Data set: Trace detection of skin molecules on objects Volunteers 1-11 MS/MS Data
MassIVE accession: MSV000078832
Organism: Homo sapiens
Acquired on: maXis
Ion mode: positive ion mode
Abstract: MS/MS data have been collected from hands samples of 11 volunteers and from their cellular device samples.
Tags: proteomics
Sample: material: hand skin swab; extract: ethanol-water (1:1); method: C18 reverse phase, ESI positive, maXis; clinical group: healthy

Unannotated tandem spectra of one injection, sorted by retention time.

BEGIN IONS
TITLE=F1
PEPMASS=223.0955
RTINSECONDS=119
86.1044 29
121.1036 33
129.0501 26
154.0539 41
159.9751 23
170.9618 18
177.0033 22
180.1234 34
186.9182 10
187.9175 17
188.9713 31
191.0000 26
199.9505 25
201.0685 23
206.1684 26
207.1462 25
213.0762 21
223.0957 100
END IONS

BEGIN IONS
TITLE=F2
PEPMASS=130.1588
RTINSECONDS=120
86.0158 6
99.0322 22
107.0045 21
109.0011 19
113.0012 20
113.0703 17
127.0159 24
130.1600 100
END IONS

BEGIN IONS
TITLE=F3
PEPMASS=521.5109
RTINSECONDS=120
95.0085 42
156.1395 40
191.0358 36
250.1622 41
255.0460 44
321.1749 37
323.2098 33
367.0076 30
368.9802 47
387.6674 43
396.3818 51
497.6084 37
498.4898 100
499.4854 51
501.9480 32
507.4987 65
507.5961 32
508.4837 41
END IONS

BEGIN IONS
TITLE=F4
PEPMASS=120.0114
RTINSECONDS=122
89.2535 43
96.9923 36
120.0115 100
END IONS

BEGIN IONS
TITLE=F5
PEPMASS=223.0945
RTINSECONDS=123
85.1004 29
129.1020 28
148.0603 24
159.9686 49
162.9342 25
163.9844 33
167.0087 25
173.1427 26
176.0621 26
182.9853 26
200.1276 39
202.2405 25
205.1586 26
207.1318 33
209.1921 32
210.1540 31
219.1458 30
223.0977 100
END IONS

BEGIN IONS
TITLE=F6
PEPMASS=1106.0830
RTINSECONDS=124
182.0879 24
182.1336 22
185.0772 100
185.1049 22
186.0816 17
243.1219 18
421.8879 20
530.4905 17
594.4982 24
658.9763 18
671.0135 18
699.2751 26
832.9632 20
845.6857 19
846.7734 19
943.9873 61
1028.5787 17
1091.0208 19
END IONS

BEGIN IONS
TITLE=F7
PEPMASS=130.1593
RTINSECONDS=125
107.1032 9
111.0392 24
118.0025 26
130.1608 100
END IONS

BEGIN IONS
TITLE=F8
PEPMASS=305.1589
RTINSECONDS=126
87.0426 31
115.0869 30
137.0570 25
141.0616 24
156.1047 29
159.1209 27
175.0585 23
195.0786 28
216.0479 22
220.9427 25
251.1415 37
265.0393 23
266.9531 28
267.0994 25
279.2415 25
282.0135 35
299.2187 31
305.1580 100
END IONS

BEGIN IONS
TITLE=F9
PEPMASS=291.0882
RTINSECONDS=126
86.0952 34
93.0337 54
106.0479 35
123.0443 40
136.0773 34
139.0388 100
139.0726 41
140.0383 35
147.0457 36
151.0374 42
152.0633 38
163.0486 43
165.0560 41
179.0733 35
251.1132 36
268.1535 38
273.1364 38
291.0862 36
END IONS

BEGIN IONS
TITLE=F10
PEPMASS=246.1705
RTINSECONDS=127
85.0271 21
91.0626 5
135.0534 12
170.9592 5
175.0585 8
185.0494 6
187.0969 11
191.1456 4
199.1834 4
201.0488 6
201.9607 5
204.9536 4
210.8668 5
219.0075 5
225.0053 4
228.0767 7
232.9958 6
246.1703 100
END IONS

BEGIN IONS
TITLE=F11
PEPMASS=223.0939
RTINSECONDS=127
84.9602 87
86.0933 27
102.0534 41
120.0770 43
134.9382 29
151.1058 42
167.0884 9
167.8245 20
172.1132 19
180.9464 21
191.0961 47
198.9573 50
200.0011 30
200.0573 51
200.9501 38
206.1084 44
217.9580 48
223.0953 100
END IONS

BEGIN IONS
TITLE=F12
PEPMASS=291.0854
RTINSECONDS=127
123.0434 34
133.0641 38
137.1303 27
139.0383 100
164.8899 40
165.0565 30
175.1190 36
187.0732 20
188.0701 24
206.0199 31
217.0432 37
229.0960 31
230.0815 28
256.1715 24
272.1153 20
273.0708 19
289.0912 22
291.0848 59
END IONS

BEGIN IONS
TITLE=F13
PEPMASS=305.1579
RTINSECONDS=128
127.0717 19
137.0627 33
157.1176 17
170.0528 22
171.0216 25
180.0940 16
195.1369 14
201.0403 16
217.1073 17
222.1623 21
237.9031 20
245.8853 15
247.8992 23
265.1460 17
276.0698 16
289.9474 19
298.1392 18
305.1569 100
END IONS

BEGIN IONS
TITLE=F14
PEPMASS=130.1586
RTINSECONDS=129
83.9258 11
97.0118 22
97.9898 5
112.9800 22
118.0090 23
119.0137 25
120.0029 28
128.0061 20
130.1619 100
END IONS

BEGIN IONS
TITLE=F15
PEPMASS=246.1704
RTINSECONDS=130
76.0378 5
85.0265 24
86.1011 6
109.0738 6
135.0507 13
144.0989 9
156.1369 5
177.1117 5
179.0200 6
187.0955 10
188.0947 5
211.1297 5
229.1532 6
231.0267 5
231.7861 6
236.0630 7
244.1837 5
246.1703 100
END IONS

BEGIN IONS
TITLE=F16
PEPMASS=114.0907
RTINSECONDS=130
86.0582 10
97.0843 16
100.9433 4
114.0917 100
END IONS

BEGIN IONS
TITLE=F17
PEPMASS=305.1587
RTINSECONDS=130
86.0951 8
137.0651 14
151.0765 10
184.1198 14
187.0895 11
195.0924 6
197.0112 9
235.1106 9
237.0664 10
237.9982 6
239.0057 11
268.0590 9
287.1299 6
287.1636 6
288.1384 10
303.0876 8
303.1118 8
305.1584 100
END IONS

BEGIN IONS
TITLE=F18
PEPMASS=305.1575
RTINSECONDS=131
133.0986 10
137.0558 19
137.0721 6
188.0102 11
202.9512 9
215.8228 14
217.0991 10
222.0112 17
223.0407 8
257.9765 14
261.1519 14
265.2433 12
282.9194 11
283.0298 8
283.1034 13
289.1252 10
299.1360 18
305.1569 100
END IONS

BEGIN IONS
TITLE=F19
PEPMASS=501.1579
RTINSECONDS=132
142.0507 21
181.0776 17
181.1231 17
186.1007 20
188.0893 17
265.1396 16
326.0730 30
355.7110 18
358.2362 16
398.1538 17
421.7247 17
456.0003 20
479.1185 16
494.2360 19
498.6604 24
499.1401 16
499.2735 19
501.1614 100
END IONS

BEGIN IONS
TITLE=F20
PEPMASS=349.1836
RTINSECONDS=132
115.0921 25
153.0508 18
157.1277 22
170.0633 27
185.0806 62
209.0772 22
217.0957 26
235.0893 21
246.8857 19
253.1026 25
267.8116 19
283.1636 23
284.0948 18
303.0669 23
318.6953 19
333.1211 29
347.1544 23
349.1826 100
END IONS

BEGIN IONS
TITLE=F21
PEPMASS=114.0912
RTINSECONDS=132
86.0579 10
90.0217 11
97.0601 10
114.0907 100
END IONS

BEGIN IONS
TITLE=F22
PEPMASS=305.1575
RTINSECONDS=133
138.0659 12
148.0484 10
153.0927 8
167.1091 14
179.1026 8
189.1000 9
207.9744 11
213.0880 9
217.1602 12
230.1631 10
234.1541 8
253.0806 9
268.0690 10
274.1205 8
281.9272 10
282.0170 8
293.3238 15
305.1577 100
END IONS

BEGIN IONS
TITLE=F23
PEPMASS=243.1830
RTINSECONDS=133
86.0954 37
86.1081 45
109.0344 36
113.0583 37
120.0837 38
123.1146 44
137.0931 36
154.0565 29
199.0208 39
201.9439 52
207.1406 33
209.0917 37
210.0301 35
210.1369 43
230.0153 43
233.1205 41
241.1260 39
243.1797 100
END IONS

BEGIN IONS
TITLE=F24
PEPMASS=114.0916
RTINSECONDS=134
86.0581 25
114.0916 100
END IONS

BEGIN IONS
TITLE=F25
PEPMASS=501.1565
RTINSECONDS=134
88.0401 15
132.1047 13
139.0375 12
191.0304 12
229.0662 15
251.1228 17
267.1223 13
270.1834 13
291.1072 18
309.0693 15
328.8842 15
384.1591 14
402.1646 15
434.5278 18
453.1893 19
496.0306 15
498.7408 15
501.1566 100
END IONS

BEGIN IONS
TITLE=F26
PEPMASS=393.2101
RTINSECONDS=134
145.1036 22
148.9768 19
149.0302 28
208.2615 19
211.0896 18
225.0205 20
226.1617 22
228.0620 23
261.1503 17
278.1593 26
317.1282 19
346.0994 18
365.9761 18
370.1198 17
375.1762 18
385.1929 17
391.1962 28
393.2078 100
END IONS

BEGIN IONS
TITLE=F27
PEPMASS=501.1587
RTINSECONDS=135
127.0361 10
161.0589 11
171.0298 11
213.1261 11
234.1788 9
241.0522 13
247.0238 10
263.0393 12
269.1026 10
283.1396 13
325.0975 9
361.1263 10
373.7103 10
416.8670 11
453.1135 11
461.2486 11
478.1882 9
501.1590 100
END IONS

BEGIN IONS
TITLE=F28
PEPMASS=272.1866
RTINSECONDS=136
86.0990 29
126.9823 36
139.0776 26
151.0402 32
153.0905 23
153.1250 25
188.1524 30
193.1227 21
195.0901 28
213.1203 24
239.2646 24
241.0770 21
250.0746 36
253.1411 26
254.0691 27
254.9639 36
265.1110 30
272.1861 100
END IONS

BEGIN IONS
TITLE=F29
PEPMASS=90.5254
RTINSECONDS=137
79.0149 39
88.0233 100
88.5279 30
90.5234 50
END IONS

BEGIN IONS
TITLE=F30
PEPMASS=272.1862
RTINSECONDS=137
117.9315 30
120.0838 42
137.0747 31
141.0878 35
164.0587 38
205.0736 26
215.0807 44
215.1867 32
223.2045 31
230.8670 35
242.0444 32
243.2062 33
249.0503 31
249.9142 31
250.0589 42
251.0537 38
270.1313 37
272.1845 100
END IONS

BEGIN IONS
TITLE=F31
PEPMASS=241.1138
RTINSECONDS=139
85.0979 45
109.1029 51
116.0833 43
132.1061 51
149.1734 59
162.9370 47
171.1336 49
181.0188 40
181.0456 60
181.0831 84
182.0720 47
186.0899 51
187.1087 36
189.0179 53
197.1295 100
225.1204 39
230.9664 57
239.0458 58
END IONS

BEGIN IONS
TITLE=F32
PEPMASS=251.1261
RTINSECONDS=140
103.0342 26
119.9725 23
130.0529 31
170.0607 17
175.0190 22
177.0615 27
190.1324 23
191.0632 14
211.0633 22
216.1092 25
221.1851 17
222.0645 22
229.0720 16
229.9669 27
232.1012 21
240.1016 23
245.1014 30
251.1260 100
END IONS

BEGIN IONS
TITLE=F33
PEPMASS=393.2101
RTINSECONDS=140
176.0836 15
203.0617 15
216.1268 17
229.1202 18
231.0630 17
242.0347 20
285.1483 16
287.0356 15
287.1266 17
300.2274 15
333.2372 14
352.9033 18
365.1087 14
370.2113 17
377.1624 24
383.2393 14
391.2115 15
393.2110 100
END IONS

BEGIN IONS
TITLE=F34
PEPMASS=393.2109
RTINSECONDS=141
116.0789 10
139.0303 10
207.1089 7
235.0465 8
237.0755 9
261.0843 8
280.9922 9
283.1467 11
303.0702 7
309.8105 11
311.6862 8
343.2336 7
343.6685 7
361.0989 9
370.1575 9
379.7352 7
386.8726 7
393.2093 100
END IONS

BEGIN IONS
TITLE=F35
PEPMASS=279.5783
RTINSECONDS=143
88.1034 42
95.0899 52
112.0917 46
113.0582 52
123.0439 37
134.0570 46
176.1099 42
187.0397 37
223.0495 41
239.0979 40
259.0638 63
260.0665 49
260.1082 41
260.9911 42
268.0775 100
271.0532 51
275.1749 42
277.0737 39
END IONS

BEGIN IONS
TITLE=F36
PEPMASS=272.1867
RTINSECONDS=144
111.0434 14
120.0749 18
123.1177 14
133.0480 15
143.0599 16
172.0584 20
192.0376 13
195.1035 20
203.0645 16
207.1004 14
219.0988 14
220.0153 19
229.1442 22
242.0377 16
248.0245 15
253.1437 13
258.1745 14
272.1896 100
END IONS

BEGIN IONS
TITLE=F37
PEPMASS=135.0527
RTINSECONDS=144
126.9843 18
135.0514 100
END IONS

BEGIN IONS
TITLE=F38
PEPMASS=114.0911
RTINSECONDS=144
97.0647 15
110.0397 12
114.0915 100
END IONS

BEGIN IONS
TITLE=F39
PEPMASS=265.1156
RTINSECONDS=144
105.0405 34
152.0314 28
157.1102 26
158.0639 24
171.1101 28
188.0483 38
189.0889 22
205.0789 20
207.0603 20
229.1472 30
229.9337 22
230.9330 20
233.9227 22
243.1188 24
244.1712 29
249.1000 21
249.1440 24
265.1137 100
END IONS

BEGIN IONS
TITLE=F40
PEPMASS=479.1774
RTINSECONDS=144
129.1043 42
185.0782 100
194.0572 51
197.0811 43
199.0683 41
203.0623 40
209.0789 66
228.0887 41
233.0444 49
269.1281 42
283.1133 52
315.1863 49
323.1131 49
343.3958 46
347.1431 70
376.0816 41
428.1449 54
477.2264 52
END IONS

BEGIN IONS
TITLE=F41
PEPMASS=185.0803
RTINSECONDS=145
109.0966 32
125.0975 34
128.9326 36
129.1088 32
129.9463 39
133.9765 53
135.9404 34
142.9861 62
143.9987 43
145.9287 29
151.0814 53
153.0508 38
155.0453 60
160.9854 41
162.0090 30
167.1039 39
169.1101 36
185.0825 100
END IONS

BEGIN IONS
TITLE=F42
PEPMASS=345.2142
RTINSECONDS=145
133.0847 25
136.0796 28
151.0398 25
153.0549 42
183.1442 27
185.0812 100
185.1060 31
186.1370 26
208.0718 30
211.0795 34
215.0994 52
233.1386 25
283.7864 27
326.1591 25
327.1977 57
329.7067 25
340.4096 35
345.2119 52
END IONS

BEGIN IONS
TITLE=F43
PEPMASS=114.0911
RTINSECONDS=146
84.9602 13
86.0822 12
95.0124 17
97.0589 8
114.0920 100
END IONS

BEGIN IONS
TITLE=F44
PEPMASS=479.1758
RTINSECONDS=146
97.0295 38
115.0335 33
116.0382 38
185.0778 100
188.0701 34
194.0598 67
195.0098 35
227.0865 57
228.0797 33
253.1563 40
281.0986 70
357.1453 44
375.1680 49
410.6842 44
432.2246 35
455.0408 44
476.7269 34
477.2361 44
END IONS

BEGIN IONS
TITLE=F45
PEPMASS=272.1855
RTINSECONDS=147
115.0378 13
123.1155 19
124.1229 18
130.0348 23
140.1395 16
160.9576 7
163.1070 11
185.0792 17
196.0159 10
202.0864 17
229.1623 15
241.0734 13
249.0938 10
254.0305 4
255.1349 10
258.1107 10
270.1864 15
272.1861 100
END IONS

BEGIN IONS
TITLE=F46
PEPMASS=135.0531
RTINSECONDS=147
97.9958 34
123.1476 25
135.0514 100
END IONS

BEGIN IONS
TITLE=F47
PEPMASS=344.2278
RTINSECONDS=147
89.0675 21
153.0927 19
181.0508 22
185.0901 18
187.1077 18
200.1474 19
214.1210 39
225.0889 21
231.0983 17
233.1174 22
247.1389 19
268.0298 20
268.1177 23
311.1389 20
324.1329 18
327.0757 18
327.1991 100
328.1413 21
END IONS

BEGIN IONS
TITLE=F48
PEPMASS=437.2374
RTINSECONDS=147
86.0970 22
120.0798 19
137.0768 20
147.0771 21
166.9805 19
178.0819 31
191.1100 18
195.0897 21
228.1218 20
249.1126 35
341.2836 22
343.9489 19
386.1807 18
390.2404 20
395.6693 20
419.2125 20
420.2311 18
437.2318 100
END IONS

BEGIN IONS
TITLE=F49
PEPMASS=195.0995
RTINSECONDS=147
135.0529 69
136.0674 32
152.9500 22
171.9567 30
172.9753 18
173.0774 32
176.9795 27
179.1052 32
183.0904 33
189.0397 30
191.0797 45
195.0983 100
END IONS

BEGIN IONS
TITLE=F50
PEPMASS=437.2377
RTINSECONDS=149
129.1066 23
134.0474 15
139.0370 19
145.0460 15
195.0953 15
251.0942 13
312.6633 15
317.6629 15
319.1002 16
355.1523 18
364.1783 13
375.6537 14
405.4774 15
429.2322 13
434.9747 13
435.1380 15
435.6718 16
437.2372 100
END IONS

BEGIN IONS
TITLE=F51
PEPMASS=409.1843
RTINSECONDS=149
201.1306 32
204.0833 26
223.1090 24
240.0770 24
253.0931 28
266.2127 22
278.1715 52
296.8118 24
326.1735 23
331.0841 26
343.8088 26
346.1138 25
349.6974 24
362.0938 25
369.2361 24
406.8964 40
407.1832 38
409.1895 100
END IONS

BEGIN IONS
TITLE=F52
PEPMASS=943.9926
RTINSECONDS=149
273.7155 11
331.1566 10
338.0031 10
345.2042 10
351.0712 13
410.0035 17
434.1455 11
486.2014 10
561.1081 10
585.7871 11
602.3022 15
723.6136 12
728.1790 10
811.2824 11
886.0533 11
937.3456 10
940.9818 10
943.9895 100
END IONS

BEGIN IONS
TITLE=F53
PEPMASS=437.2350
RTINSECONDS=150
93.0472 10
120.1032 9
139.0304 9
156.0848 13
177.0880 9
262.1493 12
284.1552 11
287.1401 13
294.0190 10
314.1316 10
318.1204 10
331.1167 10
370.0851 11
375.1451 9
378.1713 10
429.2198 10
435.2261 16
437.2341 100
END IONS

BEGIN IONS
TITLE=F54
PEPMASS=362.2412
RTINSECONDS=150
85.0318 11
152.0756 10
167.0705 11
197.0475 10
213.1576 12
227.1226 9
232.0861 9
243.1313 12
245.0921 9
250.0773 9
253.1754 9
281.0891 9
285.0678 11
286.8470 13
345.1710 12
351.1196 9
359.7361 11
362.2405 100
END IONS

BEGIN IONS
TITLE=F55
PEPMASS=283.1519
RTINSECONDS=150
85.0666 22
95.0841 27
111.0518 24
123.0770 20
157.0803 24
180.9465 29
181.0535 24
199.1049 24
209.0772 24
214.1984 29
223.0585 34
231.1205 21
238.1855 23
239.1380 30
254.2493 24
262.1686 26
268.0753 28
283.1490 100
END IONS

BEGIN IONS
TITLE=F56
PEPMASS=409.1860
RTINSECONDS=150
85.0281 29
189.0397 27
192.0652 27
222.1475 28
233.1022 24
250.1308 29
254.1193 25
258.2545 29
278.1573 62
312.1466 23
349.1855 30
368.2508 30
375.6653 27
390.1973 26
391.1880 25
402.9303 31
407.1820 48
409.1833 100
END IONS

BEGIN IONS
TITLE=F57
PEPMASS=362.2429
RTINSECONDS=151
156.1146 6
166.0848 9
168.0333 7
172.0689 9
194.0909 7
201.1222 8
216.0186 6
229.1232 7
231.1357 8
244.1278 7
251.1257 6
270.1047 8
277.0721 8
285.9247 7
305.1521 8
323.1418 8
360.1813 7
362.2427 100
END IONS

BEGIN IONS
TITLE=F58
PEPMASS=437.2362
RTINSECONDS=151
115.0869 7
159.1009 7
166.0950 7
187.1059 7
215.1076 9
216.0245 7
227.0926 9
228.1218 8
233.0172 9
240.0986 10
288.1251 9
313.8144 7
371.1993 7
389.1490 8
412.9163 10
432.8867 8
435.3022 7
437.2361 100
END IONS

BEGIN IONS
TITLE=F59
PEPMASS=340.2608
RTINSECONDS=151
113.0667 25
138.0215 27
154.0095 29
163.0715 42
170.9931 26
189.0780 26
225.1487 27
226.1905 24
227.0896 33
227.1709 57
278.0563 30
279.1617 26
300.9171 25
304.9916 35
316.9296 26
322.2540 45
325.1937 32
340.2618 100
END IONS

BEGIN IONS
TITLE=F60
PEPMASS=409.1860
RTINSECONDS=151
120.0989 19
133.0619 18
151.8647 24
194.0743 17
223.1566 25
229.1323 21
233.0810 18
247.1358 23
251.1005 17
278.0861 23
278.1602 21
344.0117 23
349.1955 17
362.2085 21
365.0936 18
407.1820 22
407.2335 18
409.1866 100
END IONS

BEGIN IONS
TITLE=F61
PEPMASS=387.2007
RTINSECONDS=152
86.0951 32
141.9133 37
169.1076 32
177.0165 30
191.0055 30
193.0837 30
207.1373 100
209.1146 37
225.1397 30
250.1622 38
251.1257 36
291.0866 31
316.6570 36
317.8119 31
360.1172 30
365.1620 37
371.2798 38
385.2912 39
END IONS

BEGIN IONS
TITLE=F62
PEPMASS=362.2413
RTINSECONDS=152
83.0517 7
86.0932 7
88.0456 10
139.0866 7
151.1547 9
167.1989 6
185.1633 7
204.1002 8
235.1562 8
250.0897 8
274.1235 6
299.0774 7
300.1722 8
311.8232 7
318.0883 8
322.1592 7
342.1070 7
362.2405 100
END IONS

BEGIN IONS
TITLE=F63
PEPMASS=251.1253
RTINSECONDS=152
91.0512 31
109.0135 34
119.0484 28
121.0401 18
141.1276 35
164.0634 19
164.9792 25
165.1453 20
191.0659 25
205.0333 8
211.0170 19
225.0411 15
232.0890 24
234.1113 21
234.9398 19
243.2459 21
251.1234 100
END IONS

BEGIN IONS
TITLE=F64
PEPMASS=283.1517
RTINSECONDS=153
99.0420 25
139.0537 40
142.1170 23
167.0678 30
167.1038 27
199.7817 36
217.1131 31
223.1059 31
227.0745 29
235.9774 25
257.1720 26
265.0974 27
265.1436 48
268.0915 35
273.1135 44
281.1023 31
281.1391 52
283.1500 100
END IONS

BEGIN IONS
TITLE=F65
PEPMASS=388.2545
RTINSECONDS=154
122.9027 33
152.0780 42
163.1095 41
172.1158 36
177.1098 37
182.0531 32
208.1464 34
225.1474 37
227.0686 36
250.0584 36
307.1628 39
333.1718 44
371.2272 64
371.2758 36
384.7085 42
385.8797 34
388.2499 100
388.2592 51
END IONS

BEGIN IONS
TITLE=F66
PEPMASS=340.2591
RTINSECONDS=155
114.0905 18
119.9747 20
131.0847 15
181.0625 24
185.1144 16
201.0404 18
209.1602 34
215.1076 21
227.1725 31
235.2235 17
243.0569 18
265.1494 23
265.1915 18
290.0661 17
298.0398 26
315.8895 20
322.2510 25
340.2583 100
END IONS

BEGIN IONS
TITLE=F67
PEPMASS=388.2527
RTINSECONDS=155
84.0461 46
110.0272 48
129.1071 45
133.0870 41
135.1185 48
174.1177 48
193.1030 45
207.1358 41
208.1637 42
215.1192 41
224.1619 42
257.0382 40
328.0945 43
342.0815 43
371.2268 100
380.2123 47
380.8680 52
388.2550 57
END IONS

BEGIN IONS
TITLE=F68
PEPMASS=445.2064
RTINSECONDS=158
86.0952 27
105.1425 19
133.0848 19
159.1200 24
167.0731 18
182.0934 18
199.1162 21
211.1150 38
217.1213 23
219.1390 25
229.1353 18
247.1308 21
265.1434 100
267.1591 22
319.1429 18
384.4708 22
399.4845 19
439.7540 20
END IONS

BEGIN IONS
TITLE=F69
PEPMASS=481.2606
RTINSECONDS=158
153.1247 7
177.1622 7
206.0800 8
221.0847 9
272.9527 8
282.1505 9
282.9897 7
315.0347 8
329.1618 8
351.1794 7
378.9685 8
399.4845 8
417.8902 8
436.2160 9
440.9810 9
441.9254 9
463.1806 7
481.2605 100
END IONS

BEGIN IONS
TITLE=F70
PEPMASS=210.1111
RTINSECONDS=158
85.0997 40
94.0648 32
98.9847 30
109.0676 35
117.0582 31
131.0825 39
151.0863 43
168.0798 51
175.1191 58
183.1497 58
184.1254 12
189.0617 36
194.0577 23
199.1077 42
206.0229 5
210.1082 100
END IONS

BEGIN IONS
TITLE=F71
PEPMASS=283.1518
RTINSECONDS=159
90.8616 31
93.0741 27
169.0869 28
183.1067 29
192.0846 28
201.0771 35
202.1050 29
211.0750 29
236.0785 31
236.1427 26
241.1044 29
246.1395 29
265.1441 67
266.1414 31
268.0787 27
280.3195 31
281.1316 83
283.1532 100
END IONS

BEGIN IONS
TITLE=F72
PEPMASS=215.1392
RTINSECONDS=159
105.0426 41
122.0181 31
137.1024 53
154.1205 100
154.1429 32
155.1054 44
156.1097 42
172.1316 53
173.1219 34
176.9981 38
178.1377 48
196.1385 33
197.1286 38
199.0545 38
200.2545 43
200.7980 61
201.2379 42
206.0229 42
END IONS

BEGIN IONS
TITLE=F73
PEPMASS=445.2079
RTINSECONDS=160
111.0393 27
159.1188 21
199.1387 22
215.1389 25
217.1283 21
219.1372 22
235.0935 24
265.1397 100
289.0103 24
293.0627 23
307.1490 21
311.0759 24
318.1383 22
362.1053 24
417.1466 23
420.1294 21
438.1040 23
442.3563 23
END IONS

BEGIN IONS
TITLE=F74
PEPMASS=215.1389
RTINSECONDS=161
85.0575 15
101.0294 9
109.1030 11
114.0969 14
119.0832 14
127.1122 12
137.0989 12
138.1220 15
154.1214 100
155.1248 10
172.1326 54
173.0827 8
173.1342 32
187.1142 8
197.1246 8
197.9896 8
207.0634 11
215.1382 58
END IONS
